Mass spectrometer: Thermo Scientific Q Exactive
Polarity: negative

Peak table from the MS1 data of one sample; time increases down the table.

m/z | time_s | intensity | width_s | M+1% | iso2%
442.964 | 1018 | 2.2e5 | 3 | - | -
516.952 | 1018 | 8.7e5 | 13 | - | -
304.849 | 1018 | 3.4e5 | 4 | - | -
74.024 | 1018 | 2.6e5 | 2 | - | -
304.817 | 1018 | 2.2e5 | 4 | - | -
227.005 | 1019 | 3.4e5 | 6 | - | -
387.273 | 1019 | 2.8e5 | 2 | - | -
224.015 | 1019 | 2.4e5 | 6 | - | -
263.151 | 1019 | 2.1e5 | 2 | - | -
166.984 | 1019 | 6.9e5 | 9 | - | -
305.197 | 1019 | 6.5e5 | 4 | - | -
98.975 | 1019 | 3.1e5 | 15 | - | -
638.948 | 1019 | 3.6e5 | 11 | - | -
299.006 | 1019 | 2.5e5 | 13 | - | -
330.990 | 1019 | 2.3e5 | 7 | - | -
634.931 | 1019 | 2.1e5 | 2 | - | -
386.778 | 1019 | 3.1e5 | 3 | - | -
120.020 | 1019 | 3.0e5 | 5 | - | -
78.959 | 1020 | 1.4e6 | 1 | - | -
106.041 | 1020 | 1.1e6 | 2 | - | -
222.911 | 1020 | 8.4e5 | 6 | - | -
83.025 | 1020 | 4.9e5 | 1 | - | -
422.969 | 1020 | 2.8e5 | 2 | - | -
223.128 | 1020 | 1.3e6 | 2 | - | -
305.195 | 1020 | 8.6e5 | 2 | 8 | -
101.024 | 1020 | 4.5e5 | 9 | - | -
138.988 | 1020 | 2.1e5 | 6 | - | -
120.017 | 1020 | 4.7e5 | 6 | - | -
305.230 | 1020 | 3.2e5 | 3 | - | -
221.031 | 1020 | 2.2e5 | 3 | - | -
78.959 | 1021 | 1.6e6 | 4 | - | -
598.955 | 1021 | 1.1e6 | 17 | - | -
468.946 | 1021 | 6.6e5 | 21 | - | -
265.075 | 1021 | 3.8e5 | 8 | - | -
639.956 | 1021 | 3.7e5 | 2 | - | -
557.953 | 1021 | 3.4e5 | 2 | - | -
720.951 | 1021 | 3.0e5 | 5 | - | -
340.990 | 1021 | 2.3e5 | 2 | - | -
529.970 | 1021 | 2.1e5 | 5 | - | -
342.979 | 1021 | 1.5e6 | 52 | - | -
386.785 | 1021 | 5.2e5 | 3 | - | -
82.003 | 1021 | 5.1e5 | 7 | - | -
141.966 | 1021 | 4.8e5 | 6 | - | -
562.970 | 1021 | 4.0e5 | 2 | - | -
344.810 | 1021 | 2.1e5 | 2 | - | -
468.706 | 1021 | 2.1e5 | 1 | - | -
304.851 | 1021 | 1.1e6 | 4 | - | -
307.998 | 1021 | 4.0e5 | 6 | - | -
180.931 | 1021 | 3.1e5 | 9 | - | -
157.087 | 1021 | 2.0e5 | 2 | - | -
197.049 | 1022 | 6.5e5 | 9 | - | -
180.038 | 1022 | 4.7e5 | 9 | - | -
262.874 | 1022 | 2.5e5 | 3 | - | -
295.089 | 1022 | 5.9e5 | 13 | - | -
223.149 | 1022 | 5.7e5 | 7 | - | -
225.995 | 1022 | 5.6e5 | 8 | - | -
447.967 | 1022 | 3.1e5 | 1 | - | -
331.000 | 1022 | 2.2e5 | 3 | - | -
122.022 | 1022 | 7.6e5 | 39 | - | -
203.033 | 1022 | 2.5e5 | 4 | - | -
171.028 | 1022 | 2.1e5 | 6 | - | -
142.322 | 1022 | 2.4e5 | 1 | - | -
201.020 | 1023 | 3.5e5 | 2 | - | -
139.730 | 1023 | 2.2e5 | 5 | - | -
74.024 | 1023 | 2.1e5 | 2 | - | -
532.983 | 1023 | 1.6e6 | 30 | - | -
305.195 | 1023 | 1.4e6 | 2 | 6 | -
576.973 | 1023 | 7.1e5 | 16 | - | -
387.270 | 1023 | 6.6e5 | 2 | - | -
222.890 | 1023 | 5.9e5 | 7 | - | -
463.969 | 1023 | 5.1e5 | 7 | - | -
100.010 | 1023 | 5.0e5 | 24 | - | -
181.035 | 1023 | 3.5e5 | 8 | - | -
524.968 | 1023 | 3.3e5 | 4 | - | -
483.966 | 1023 | 3.3e5 | 4 | - | -
99.038 | 1023 | 3.1e5 | 1 | - | -
469.355 | 1023 | 2.8e5 | 3 | - | -
472.487 | 1023 | 2.4e5 | 2 | - | -
369.981 | 1023 | 2.3e5 | 2 | - | -
345.221 | 1023 | 2.3e5 | 3 | - | -
137.028 | 1023 | 2.2e5 | 2 | - | -
223.148 | 1023 | 6.7e5 | 4 | - | -
180.042 | 1023 | 5.4e5 | 9 | - | -
494.970 | 1023 | 5.2e5 | 13 | - | -
305.226 | 1023 | 5.2e5 | 3 | - | -
106.041 | 1023 | 4.6e5 | 2 | - | -
635.963 | 1023 | 4.3e5 | 1 | - | -
459.095 | 1023 | 3.9e5 | 6 | - | -
412.967 | 1023 | 3.0e5 | 1 | - | -
636.994 | 1023 | 2.9e5 | 2 | - | -
387.317 | 1023 | 2.5e5 | 3 | - | -
729.976 | 1023 | 2.2e5 | 2 | - | -
742.957 | 1023 | 2.0e5 | 7 | - | -
242.965 | 1023 | 2.0e5 | 5 | - | -
329.988 | 1024 | 6.0e5 | 21 | - | -
444.986 | 1024 | 2.7e5 | 2 | - | -
606.971 | 1024 | 4.2e5 | 2 | - | -
390.001 | 1024 | 4.1e5 | 7 | - | -
505.472 | 1024 | 3.5e5 | 6 | - | -
121.014 | 1024 | 3.0e5 | 4 | - | -
